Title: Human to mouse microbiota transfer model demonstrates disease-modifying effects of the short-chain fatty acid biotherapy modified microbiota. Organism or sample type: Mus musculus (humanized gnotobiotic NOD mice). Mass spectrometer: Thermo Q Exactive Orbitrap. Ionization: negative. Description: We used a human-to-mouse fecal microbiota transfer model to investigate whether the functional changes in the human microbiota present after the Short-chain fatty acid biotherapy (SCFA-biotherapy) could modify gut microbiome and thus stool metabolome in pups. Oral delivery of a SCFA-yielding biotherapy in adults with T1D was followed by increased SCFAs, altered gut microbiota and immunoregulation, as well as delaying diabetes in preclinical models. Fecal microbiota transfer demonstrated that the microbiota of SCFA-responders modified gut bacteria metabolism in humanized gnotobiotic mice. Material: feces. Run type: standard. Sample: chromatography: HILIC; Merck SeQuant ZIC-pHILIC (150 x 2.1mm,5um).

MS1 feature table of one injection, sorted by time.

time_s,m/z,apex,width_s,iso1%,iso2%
395,250.9398,4.9e4,55,-,-
396,761.4767,8.4e4,34,-,-
396,429.2614,4.2e4,25,-,-
396,123.0086,3.9e4,19,-,-
397,288.1564,1.3e5,57,-,-
397,265.1476,8.1e4,56,-,-
397,131.0524,7.3e4,24,-,-
397,534.2557,4.2e4,19,-,-
398,85.0657,2.2e5,8,-,-
398,131.0794,1.4e5,7,-,-
398,133.0752,1.2e5,8,-,-
398,297.2436,4.5e4,20,-,-
398,540.8189,4.2e4,7,-,-
398,432.8154,3.6e4,10,-,-
398,130.0873,3.3e4,17,-,-
398,523.9386,3.3e4,7,-,-
399,385.2340,2.2e5,68,-,-
399,131.0633,1.8e5,7,-,-
399,131.0610,1.7e5,7,-,-
399,95.9801,1.2e5,56,-,-
399,131.0578,1.1e5,7,-,-
399,121.0082,5.7e4,5,-,-
399,783.4587,5.6e4,8,-,-
399,279.2330,4.7e4,15,-,-
399,158.9442,4.4e4,7,-,-
399,334.8762,4.3e4,11,-,-
400,131.0816,1.7e5,8,-,-
400,235.1212,1.6e5,61,-,-
400,154.0873,1.5e5,49,-,-
400,131.0896,1.4e5,6,-,-
400,117.0714,9.4e4,7,-,-
400,193.0505,4.3e4,26,-,-
400,462.8678,4.0e4,6,-,-
400,426.8595,4.0e4,37,-,-
400,103.0147,3.6e4,13,-,-
400,284.0928,3.5e4,25,-,-
400,121.0639,4.2e4,13,-,-
400,282.9107,3.6e4,39,-,-
400,188.9480,3.6e4,6,-,-
400,386.1818,3.5e4,35,-,-
400,272.0184,3.2e4,54,-,-
401,435.1194,4.1e4,9,-,-
402,141.0193,1.2e5,39,-,-
402,142.0510,4.0e4,10,-,-
402,154.9422,3.5e4,5,-,-
403,197.0276,1.9e5,9,-,-
403,140.0718,3.8e4,24,-,-
404,150.0018,5.7e4,16,-,-
405,240.0002,8.4e4,4,-,-
405,375.1073,8.4e4,10,-,-
405,159.1024,8.4e4,10,-,-
405,113.0242,4.9e4,19,-,-
405,204.1242,4.6e4,11,-,-
406,273.0338,1.8e5,9,-,-
406,190.0508,1.3e5,16,-,-
406,221.0818,1.2e5,47,-,-
406,303.1138,1.2e5,6,-,-
406,110.9578,1.2e5,6,-,-
406,228.2048,1.2e5,53,-,-
406,91.0553,9.3e4,5,-,-
406,215.0526,7.7e4,6,-,-
407,318.0640,2.0e5,6,-,-
407,358.0566,1.9e5,7,-,-
407,531.2544,1.6e5,46,32,-
407,157.0505,1.5e5,12,-,-
407,171.0662,1.3e5,9,-,-
407,239.1400,1.3e5,57,-,-
407,226.1084,1.2e5,7,-,-
407,108.0216,1.1e5,30,-,-
407,152.0716,9.7e4,6,-,-
407,270.1135,8.4e4,13,-,-
407,714.4749,7.5e4,16,-,-
407,292.1918,7.4e4,20,-,-
407,448.1392,6.8e4,6,-,-
408,165.9966,1.4e5,7,-,-
408,204.0665,1.4e5,7,-,-
408,219.0299,1.3e5,5,-,-
408,100.9821,1.0e5,4,-,-
408,159.0664,9.2e4,16,-,-
408,241.2172,7.7e4,9,-,-
408,107.0361,6.8e4,16,-,-
408,332.0588,5.6e4,6,-,-
409,220.1465,2.1e5,40,-,-
409,129.0920,1.5e5,8,-,-
409,453.3345,1.4e5,52,-,-
409,312.0110,1.3e5,65,-,-
409,199.0433,1.1e5,9,-,-
409,134.0412,1.1e5,7,-,-
409,95.0138,9.6e4,24,-,-
409,248.0924,8.4e4,12,-,-
409,246.0408,6.7e4,9,-,-
409,187.0975,6.6e4,27,-,-
409,100.9884,5.2e4,12,-,-
410,533.2524,1.7e5,45,-,-
410,303.0773,1.5e5,8,-,-
410,456.8333,1.4e5,92,-,-
410,120.9936,1.3e5,6,-,-
410,715.4707,7.4e4,28,-,-
411,139.0032,2.0e5,22,-,-
411,115.0400,1.5e5,16,-,-
